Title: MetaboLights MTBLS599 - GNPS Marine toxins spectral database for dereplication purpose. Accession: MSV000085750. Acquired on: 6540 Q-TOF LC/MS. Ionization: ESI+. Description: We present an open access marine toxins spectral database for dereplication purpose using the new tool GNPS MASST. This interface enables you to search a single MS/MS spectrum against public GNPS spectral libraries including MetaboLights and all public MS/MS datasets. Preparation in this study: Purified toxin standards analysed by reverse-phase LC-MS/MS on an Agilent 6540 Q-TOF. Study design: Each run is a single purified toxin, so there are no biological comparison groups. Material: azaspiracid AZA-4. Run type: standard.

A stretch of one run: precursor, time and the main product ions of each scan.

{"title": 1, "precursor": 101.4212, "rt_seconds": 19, "ms2": [[93.069,0.10],[91.054,0.19],[90.976,0.18],[81.070,0.10],[79.054,0.18],[77.038,0.32],[67.053,0.12],[65.038,0.09],[64.927,0.40],[62.929,1.00]]}

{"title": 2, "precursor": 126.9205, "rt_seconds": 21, "ms2": [[91.054,0.21],[90.976,0.13],[89.058,0.10],[87.043,0.08],[79.055,0.13],[77.038,0.29],[67.054,0.14],[65.038,0.13],[64.927,0.39],[62.929,1.00]]}

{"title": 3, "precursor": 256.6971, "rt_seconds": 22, "ms2": [[102.091,1.00],[91.054,0.30],[89.059,0.57],[84.080,0.48],[81.070,0.53],[80.948,0.35],[79.054,0.33],[77.038,0.38],[73.028,0.31],[67.054,0.40]]}

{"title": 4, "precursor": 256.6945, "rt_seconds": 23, "ms2": [[102.091,1.00],[91.054,0.28],[89.059,0.55],[87.043,0.36],[84.080,0.46],[81.070,0.55],[79.054,0.27],[77.038,0.30],[73.028,0.37],[67.054,0.36]]}

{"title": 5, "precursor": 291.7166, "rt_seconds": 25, "ms2": [[102.091,1.00],[91.054,0.26],[89.059,0.43],[87.044,0.26],[84.080,0.64],[81.069,0.57],[79.054,0.33],[77.038,0.26],[73.028,0.28],[67.054,0.34]]}

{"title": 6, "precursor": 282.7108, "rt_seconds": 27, "ms2": [[102.091,1.00],[91.054,0.47],[89.059,0.60],[87.043,0.35],[84.080,0.65],[81.069,0.75],[80.947,0.37],[79.054,0.48],[77.038,0.60],[67.053,0.74]]}

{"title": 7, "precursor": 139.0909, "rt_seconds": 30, "ms2": [[123.116,0.22],[102.090,1.00],[99.043,0.20],[91.054,0.15],[84.080,0.62],[81.069,0.48],[80.948,0.18],[79.054,0.15],[77.038,0.22],[67.054,0.22]]}

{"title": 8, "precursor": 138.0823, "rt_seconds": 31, "ms2": [[123.116,0.23],[102.091,1.00],[99.043,0.14],[95.085,0.09],[85.064,0.09],[84.080,0.72],[81.069,0.56],[79.054,0.15],[77.038,0.22],[67.054,0.17]]}

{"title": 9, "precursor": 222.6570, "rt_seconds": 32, "ms2": [[202.106,0.16],[145.049,0.13],[123.116,0.21],[102.091,1.00],[99.043,0.14],[84.080,0.59],[81.069,0.41],[79.054,0.13],[77.038,0.13],[67.053,0.11]]}

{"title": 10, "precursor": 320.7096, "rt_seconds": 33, "ms2": [[216.122,0.17],[202.106,0.22],[145.048,0.14],[123.116,0.28],[102.091,1.00],[99.043,0.15],[84.080,0.71],[81.070,0.56],[77.038,0.16],[67.054,0.18]]}

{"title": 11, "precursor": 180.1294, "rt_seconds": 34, "ms2": [[145.048,0.16],[123.116,0.31],[102.091,1.00],[99.044,0.23],[84.081,0.71],[81.069,0.63],[79.054,0.18],[77.038,0.23],[67.054,0.17],[62.928,0.30]]}

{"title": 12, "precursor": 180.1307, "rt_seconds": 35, "ms2": [[145.048,0.22],[123.116,0.39],[102.091,1.00],[99.044,0.25],[84.080,0.72],[81.069,0.65],[79.054,0.24],[77.038,0.29],[67.054,0.25],[62.929,0.45]]}

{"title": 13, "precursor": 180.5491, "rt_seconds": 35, "ms2": [[123.106,0.45],[102.082,1.00],[99.035,0.29],[91.046,0.22],[84.073,0.72],[81.062,0.74],[77.032,0.38],[67.048,0.30],[64.920,0.22],[62.923,0.45]]}

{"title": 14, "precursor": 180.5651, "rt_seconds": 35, "ms2": [[145.048,0.23],[123.116,0.47],[102.091,1.00],[99.043,0.43],[84.081,0.84],[81.069,0.82],[79.054,0.24],[77.038,0.40],[67.054,0.29],[62.929,0.56]]}

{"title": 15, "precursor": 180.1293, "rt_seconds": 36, "ms2": [[123.116,0.36],[102.091,1.00],[99.044,0.34],[84.080,0.78],[81.070,0.66],[79.053,0.33],[77.038,0.47],[67.053,0.32],[65.038,0.28],[62.929,0.46]]}

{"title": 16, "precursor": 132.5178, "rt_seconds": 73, "ms2": [[102.091,0.12],[91.054,0.13],[90.977,0.12],[81.069,0.18],[79.053,0.15],[77.038,0.29],[67.054,0.11],[65.038,0.13],[64.927,0.36],[62.929,1.00]]}

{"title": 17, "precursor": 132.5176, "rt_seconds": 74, "ms2": [[102.090,0.12],[91.053,0.15],[90.975,0.13],[84.080,0.12],[81.070,0.14],[79.054,0.14],[77.038,0.30],[65.039,0.14],[64.927,0.38],[62.929,1.00]]}

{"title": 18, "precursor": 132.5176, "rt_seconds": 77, "ms2": [[102.090,0.16],[91.054,0.17],[90.976,0.14],[81.069,0.16],[79.054,0.13],[77.038,0.23],[67.054,0.16],[65.038,0.17],[64.927,0.38],[62.929,1.00]]}

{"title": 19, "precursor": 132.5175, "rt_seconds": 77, "ms2": [[123.116,0.09],[91.053,0.09],[90.975,0.09],[84.079,0.10],[81.070,0.16],[79.054,0.17],[77.038,0.26],[67.053,0.16],[64.926,0.35],[62.929,1.00]]}

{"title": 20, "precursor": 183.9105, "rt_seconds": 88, "ms2": [[94.065,0.10],[91.053,0.21],[90.976,0.13],[81.070,0.14],[79.054,0.18],[77.038,0.28],[70.064,0.12],[67.054,0.15],[64.927,0.40],[62.929,1.00]]}

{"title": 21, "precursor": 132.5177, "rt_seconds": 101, "ms2": [[105.069,0.09],[102.090,0.11],[91.054,0.21],[90.977,0.10],[81.069,0.14],[79.054,0.12],[77.038,0.35],[67.053,0.12],[64.926,0.38],[62.929,1.00]]}

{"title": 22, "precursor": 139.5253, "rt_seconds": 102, "ms2": [[123.081,0.12],[91.054,0.16],[90.976,0.11],[81.070,0.14],[79.055,0.16],[77.038,0.31],[67.054,0.15],[65.039,0.17],[64.927,0.38],[62.929,1.00]]}

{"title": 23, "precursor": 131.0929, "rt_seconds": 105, "ms2": [[91.053,0.17],[90.976,0.16],[89.058,0.10],[81.069,0.14],[79.054,0.16],[77.038,0.36],[67.053,0.10],[65.038,0.10],[64.927,0.31],[62.929,1.00]]}

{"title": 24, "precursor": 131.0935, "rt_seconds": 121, "ms2": [[95.085,0.10],[91.053,0.21],[90.976,0.11],[81.069,0.17],[79.054,0.19],[77.038,0.26],[67.054,0.17],[65.039,0.14],[64.927,0.44],[62.928,1.00]]}

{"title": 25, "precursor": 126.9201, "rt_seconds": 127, "ms2": [[105.069,0.12],[91.054,0.26],[90.977,0.11],[81.071,0.15],[79.053,0.19],[77.038,0.40],[67.053,0.22],[65.038,0.11],[64.927,0.37],[62.929,1.00]]}

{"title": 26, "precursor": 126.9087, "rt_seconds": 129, "ms2": [[105.060,0.12],[91.046,0.21],[90.969,0.13],[89.053,0.14],[81.063,0.25],[79.047,0.13],[77.031,0.39],[67.048,0.17],[64.921,0.38],[62.923,1.00]]}

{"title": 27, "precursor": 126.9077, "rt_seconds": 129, "ms2": [[91.045,0.24],[90.968,0.11],[81.062,0.13],[79.046,0.17],[77.031,0.28],[69.062,0.12],[67.047,0.21],[65.032,0.13],[64.920,0.41],[62.923,1.00]]}

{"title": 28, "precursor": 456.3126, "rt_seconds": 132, "ms2": [[102.091,0.12],[91.054,0.26],[89.059,0.12],[81.069,0.19],[79.054,0.25],[77.038,0.47],[73.028,0.15],[67.053,0.19],[64.926,0.38],[62.929,1.00]]}

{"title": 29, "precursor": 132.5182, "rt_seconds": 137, "ms2": [[93.070,0.17],[91.054,0.29],[81.069,0.24],[79.053,0.27],[77.038,0.51],[69.070,0.14],[67.054,0.23],[65.038,0.19],[64.926,0.34],[62.929,1.00]]}

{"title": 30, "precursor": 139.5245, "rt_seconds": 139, "ms2": [[123.079,0.14],[91.054,0.28],[84.080,0.14],[81.070,0.21],[79.054,0.20],[77.038,0.35],[67.054,0.18],[65.039,0.19],[64.927,0.39],[62.929,1.00]]}
